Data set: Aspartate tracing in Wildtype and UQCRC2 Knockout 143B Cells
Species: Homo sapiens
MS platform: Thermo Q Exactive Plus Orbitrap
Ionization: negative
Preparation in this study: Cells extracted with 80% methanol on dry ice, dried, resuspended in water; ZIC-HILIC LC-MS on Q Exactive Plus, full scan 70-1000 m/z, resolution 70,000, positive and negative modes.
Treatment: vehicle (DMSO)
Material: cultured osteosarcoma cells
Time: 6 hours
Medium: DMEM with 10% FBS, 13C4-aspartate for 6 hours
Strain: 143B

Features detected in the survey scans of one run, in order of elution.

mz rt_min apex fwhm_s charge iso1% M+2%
195.905 7.04 6.3e4 70 - - -
105.018 7.04 4.2e4 90 - - -
208.934 7.04 4.1e4 46 - - -
602.242 7.04 4.0e4 22 1 22 -
369.098 7.04 3.5e4 14 - - -
88.003 7.04 2.8e4 14 - - -
491.988 7.04 2.8e4 19 - - -
165.055 7.04 2.7e4 6 - - -
245.043 7.04 2.6e4 13 - - -
120.044 7.04 2.5e4 10 - - -
401.093 7.04 2.5e4 16 - - -
152.034 7.04 2.4e4 17 - - -
197.081 7.04 2.4e4 6 - - -
142.094 7.04 2.4e4 10 - - -
242.040 7.06 1.1e5 28 - - -
108.020 7.06 5.0e4 13 - - -
156.102 7.06 4.0e4 52 - - -
196.064 7.06 3.7e4 19 - - -
149.060 7.06 2.9e4 28 - - -
175.071 7.06 2.9e4 16 - - -
191.019 7.06 2.9e4 16 - - -
179.055 7.06 2.8e4 13 - - -
329.124 7.06 2.8e4 19 - - -
141.018 7.06 2.7e4 12 - - -
238.057 7.06 2.6e4 5 - - -
348.087 7.07 3.1e4 13 - - -
98.023 7.09 1.9e5 33 - - -
218.022 7.09 1.3e5 25 - - -
151.060 7.09 1.0e5 16 - - -
144.073 7.09 4.4e4 25 - - -
107.933 7.09 3.1e4 26 - - -
105.054 7.09 2.5e4 12 - - -
260.039 7.11 6.8e4 23 - - -
341.171 7.11 4.1e4 9 - - -
222.043 7.11 3.7e4 13 - - -
413.123 7.11 2.6e4 26 1 25 -
126.091 7.11 2.4e4 10 - - -
246.109 7.12 6.9e4 26 - - -
162.956 7.14 4.3e4 28 - - -
195.138 7.14 3.2e4 48 - - -
